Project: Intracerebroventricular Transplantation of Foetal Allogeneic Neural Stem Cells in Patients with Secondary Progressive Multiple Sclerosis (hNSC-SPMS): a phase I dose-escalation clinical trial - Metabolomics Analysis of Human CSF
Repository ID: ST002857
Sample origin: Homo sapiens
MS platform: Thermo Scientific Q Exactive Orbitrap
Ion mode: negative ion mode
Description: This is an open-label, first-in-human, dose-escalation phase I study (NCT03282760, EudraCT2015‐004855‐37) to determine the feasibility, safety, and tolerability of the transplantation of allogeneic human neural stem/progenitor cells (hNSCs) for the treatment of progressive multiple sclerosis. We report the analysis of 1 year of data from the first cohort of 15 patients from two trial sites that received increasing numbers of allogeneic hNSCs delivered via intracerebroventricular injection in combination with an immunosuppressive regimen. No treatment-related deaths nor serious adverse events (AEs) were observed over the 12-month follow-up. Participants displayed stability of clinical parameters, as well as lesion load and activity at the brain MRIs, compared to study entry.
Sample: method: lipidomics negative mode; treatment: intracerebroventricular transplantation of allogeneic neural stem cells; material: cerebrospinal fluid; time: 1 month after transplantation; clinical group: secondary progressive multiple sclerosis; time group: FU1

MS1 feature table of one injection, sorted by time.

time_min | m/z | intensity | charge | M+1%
1.35 | 166.974 | 1.2e4 | - | -
1.36 | 161.045 | 6.2e4 | - | -
1.36 | 255.055 | 3.0e4 | - | -
1.36 | 399.040 | 2.6e4 | - | -
1.36 | 238.958 | 2.2e4 | - | -
1.36 | 220.995 | 2.0e4 | - | -
1.36 | 189.103 | 1.8e4 | - | -
1.36 | 345.034 | 1.7e4 | - | -
1.36 | 191.118 | 1.5e4 | - | -
1.36 | 159.102 | 1.2e4 | - | -
1.36 | 138.074 | 1.1e4 | - | -
1.36 | 319.034 | 1.0e5 | - | -
1.36 | 223.133 | 4.7e4 | - | -
1.36 | 522.084 | 2.1e4 | - | -
1.36 | 299.051 | 1.8e4 | - | -
1.36 | 231.134 | 1.6e4 | - | -
1.37 | 226.987 | 7.4e4 | - | -
1.37 | 143.045 | 6.2e4 | - | -
1.37 | 332.053 | 2.8e4 | - | -
1.37 | 375.024 | 2.7e4 | - | -
1.37 | 157.061 | 1.8e4 | - | -
1.37 | 353.014 | 1.5e4 | - | -
1.37 | 245.151 | 1.4e4 | - | -
1.37 | 171.077 | 1.2e4 | - | -
1.37 | 179.118 | 1.2e4 | - | -
1.37 | 363.042 | 1.0e4 | - | -
1.37 | 146.024 | 9.2e3 | - | -
1.38 | 137.071 | 8.6e4 | - | -
1.38 | 343.037 | 6.6e4 | - | -
1.38 | 377.058 | 4.6e4 | - | -
1.38 | 269.013 | 3.4e4 | - | -
1.38 | 265.156 | 2.4e4 | - | -
1.38 | 279.172 | 2.2e4 | - | -
1.38 | 212.140 | 1.8e4 | - | -
1.38 | 252.135 | 1.7e4 | - | -
1.38 | 168.002 | 1.5e4 | - | -
1.38 | 273.136 | 1.4e4 | - | -
1.38 | 171.019 | 1.4e4 | - | -
1.38 | 524.136 | 1.2e4 | - | -
1.38 | 166.061 | 1.2e4 | - | -
1.38 | 138.091 | 9.4e3 | - | -
1.38 | 153.102 | 8.1e4 | - | -
1.38 | 149.071 | 7.9e4 | - | -
1.38 | 161.045 | 6.6e4 | - | -
1.38 | 171.102 | 5.4e4 | - | -
1.38 | 194.093 | 3.0e4 | - | -
1.38 | 200.903 | 1.5e4 | - | -
1.38 | 241.119 | 1.3e4 | - | -
1.38 | 181.061 | 9.1e3 | - | -
1.39 | 239.140 | 3.3e4 | - | -
1.39 | 499.090 | 1.9e4 | - | -
1.39 | 447.083 | 1.5e4 | - | -
1.39 | 200.128 | 1.1e4 | - | -
1.40 | 280.166 | 2.0e4 | - | -
1.40 | 159.055 | 1.7e4 | - | -
1.40 | 274.156 | 1.7e4 | - | -
1.40 | 182.101 | 1.5e4 | - | -
1.40 | 162.019 | 1.1e4 | - | -
1.40 | 150.066 | 8.4e4 | - | -
1.40 | 162.892 | 7.3e4 | - | -
1.40 | 248.079 | 5.1e4 | - | -
1.40 | 270.146 | 2.4e4 | - | -
1.40 | 316.057 | 1.9e4 | - | -
1.40 | 167.090 | 1.6e4 | - | -
1.40 | 306.182 | 1.4e4 | - | -
1.40 | 154.106 | 1.1e4 | - | -
1.41 | 228.160 | 4.6e4 | - | -
1.41 | 169.086 | 1.4e4 | - | -
1.42 | 158.974 | 9.8e4 | - | -
1.42 | 142.050 | 9.8e3 | - | -
1.42 | 213.149 | 5.3e4 | - | -
1.42 | 509.119 | 1.5e4 | - | -
1.43 | 202.987 | 6.5e4 | - | -
1.43 | 381.071 | 6.2e4 | - | -
1.43 | 286.065 | 5.1e4 | - | -
1.43 | 143.070 | 3.2e4 | - | -
1.43 | 134.035 | 1.5e4 | - | -
1.44 | 162.892 | 8.8e4 | - | -
1.44 | 255.196 | 4.3e4 | - | -
1.44 | 399.944 | 3.6e4 | - | -
1.44 | 398.944 | 3.5e4 | - | -
1.44 | 150.011 | 2.3e4 | - | -
1.45 | 221.049 | 6.9e4 | - | -
1.45 | 301.085 | 5.8e4 | - | -
1.45 | 192.981 | 2.6e4 | - | -
1.45 | 165.037 | 2.6e4 | - | -
1.45 | 422.854 | 2.3e4 | - | -
1.45 | 196.097 | 2.2e4 | - | -
1.45 | 383.950 | 2.1e4 | - | -
1.45 | 321.062 | 1.2e5 | - | -
1.45 | 335.574 | 9.8e4 | - | -
1.45 | 243.035 | 8.3e4 | - | -
1.45 | 242.038 | 7.7e4 | - | -
1.45 | 171.138 | 7.0e4 | - | -
1.45 | 163.087 | 6.8e4 | - | -
1.45 | 430.691 | 3.9e4 | - | -
1.45 | 395.244 | 3.7e4 | - | -
1.45 | 397.945 | 3.6e4 | - | -
1.45 | 222.316 | 3.1e4 | - | -
1.45 | 382.072 | 2.8e4 | - | -
1.45 | 169.016 | 1.3e4 | - | -
1.46 | 261.042 | 9.6e4 | - | -
1.46 | 150.066 | 8.5e4 | - | -
1.46 | 206.996 | 8.0e4 | - | -
1.46 | 238.677 | 5.9e4 | - | -
1.46 | 225.124 | 4.9e4 | - | -
1.46 | 225.757 | 4.7e4 | - | -
1.46 | 204.026 | 3.9e4 | - | -
1.46 | 159.014 | 3.8e4 | - | -
1.46 | 183.077 | 2.4e4 | - | -
1.47 | 151.005 | 6.3e4 | - | -
1.47 | 400.945 | 5.3e4 | - | -
1.47 | 300.044 | 3.7e4 | - | -
1.47 | 384.950 | 3.2e4 | - | -
1.47 | 154.050 | 1.9e4 | - | -
1.48 | 157.122 | 6.6e4 | - | -
1.48 | 262.156 | 3.7e4 | - | -
1.48 | 211.133 | 2.7e4 | - | -
1.48 | 225.160 | 2.4e4 | - | -
1.49 | 235.974 | 5.3e4 | - | -
1.49 | 188.010 | 2.3e4 | - | -
1.49 | 140.071 | 8.7e4 | - | -
1.49 | 284.162 | 2.9e4 | - | -
1.49 | 239.164 | 2.6e4 | - | -
1.49 | 196.108 | 2.3e4 | - | -
1.49 | 203.093 | 2.1e4 | - | -
1.49 | 238.120 | 2.1e4 | - | -
1.49 | 133.040 | 1.6e4 | - | -
1.49 | 145.076 | 1.5e4 | - | -
1.49 | 159.066 | 1.5e4 | - | -
1.50 | 170.118 | 5.7e4 | - | -
1.50 | 210.113 | 2.2e4 | - | -
1.50 | 220.995 | 2.0e4 | - | -
1.50 | 396.944 | 1.4e4 | - | -
1.51 | 181.098 | 8.7e4 | - | -
1.51 | 195.113 | 6.5e4 | - | -
1.51 | 139.087 | 4.1e4 | - | -
1.51 | 241.156 | 3.0e4 | - | -
1.51 | 250.156 | 2.9e4 | - | -
1.51 | 233.129 | 2.3e4 | - | -
1.51 | 229.109 | 2.2e4 | - | -
1.51 | 189.102 | 2.1e4 | - | -
1.51 | 199.108 | 2.0e4 | - | -
1.51 | 178.087 | 1.9e4 | - | -
1.51 | 193.109 | 1.9e4 | - | -
1.51 | 216.114 | 1.9e4 | - | -
1.51 | 144.065 | 1.9e4 | - | -
1.51 | 140.082 | 1.6e4 | - | -
1.51 | 156.056 | 1.4e4 | - | -
1.51 | 159.055 | 1.2e4 | - | -
1.51 | 164.082 | 9.7e4 | - | -
1.51 | 197.129 | 4.2e4 | - | -
1.51 | 212.104 | 2.8e4 | - | -
1.51 | 275.151 | 2.7e4 | - | -
1.51 | 394.946 | 2.5e4 | - | -
1.51 | 131.060 | 2.1e4 | - | -
1.51 | 264.135 | 2.0e4 | - | -
1.51 | 179.101 | 1.5e4 | - | -
1.52 | 171.138 | 9.3e4 | 1 | 16
1.52 | 307.159 | 2.1e4 | - | -
1.52 | 308.162 | 2.0e4 | - | -
1.52 | 202.903 | 1.9e4 | - | -
1.52 | 194.082 | 1.3e4 | - | -
1.52 | 179.118 | 1.1e4 | - | -
1.52 | 445.200 | 1.6e4 | - | -
1.52 | 139.050 | 1.5e4 | - | -
1.53 | 151.060 | 1.7e4 | - | -
1.53 | 174.001 | 1.5e4 | - | -
1.54 | 143.045 | 6.0e4 | - | -
1.54 | 477.249 | 5.4e4 | - | -
1.54 | 142.086 | 1.6e4 | - | -
1.54 | 255.172 | 1.5e4 | - | -
1.54 | 254.151 | 1.2e4 | - | -
1.55 | 194.093 | 2.4e4 | - | -
1.55 | 168.002 | 1.6e4 | - | -
1.55 | 186.157 | 1.2e4 | - | -
1.56 | 429.301 | 2.1e4 | - | -
1.56 | 223.108 | 1.7e4 | - | -
1.56 | 142.019 | 1.2e4 | - | -
1.56 | 160.935 | 1.0e4 | - | -
1.56 | 247.120 | 9.8e3 | - | -
1.56 | 196.134 | 8.4e3 | - | -
1.56 | 138.074 | 7.9e3 | - | -
1.57 | 302.006 | 1.6e4 | - | -
1.57 | 238.892 | 1.4e4 | - | -
1.57 | 129.054 | 1.1e4 | - | -
1.57 | 226.156 | 9.2e3 | - | -
1.57 | 231.125 | 1.6e4 | - | -
1.57 | 283.192 | 1.2e4 | - | -
1.57 | 171.067 | 1.1e4 | - | -
1.57 | 202.144 | 9.1e3 | - | -
1.58 | 256.130 | 1.1e4 | - | -
1.58 | 231.090 | 1.1e4 | - | -
1.58 | 185.081 | 9.8e3 | - | -
1.59 | 226.007 | 4.8e4 | - | -
1.59 | 391.286 | 1.5e4 | - | -
1.59 | 361.045 | 1.3e4 | - | -
1.59 | 239.201 | 1.2e4 | - | -
1.59 | 182.093 | 2.0e4 | - | -
1.59 | 222.936 | 1.6e4 | - | -
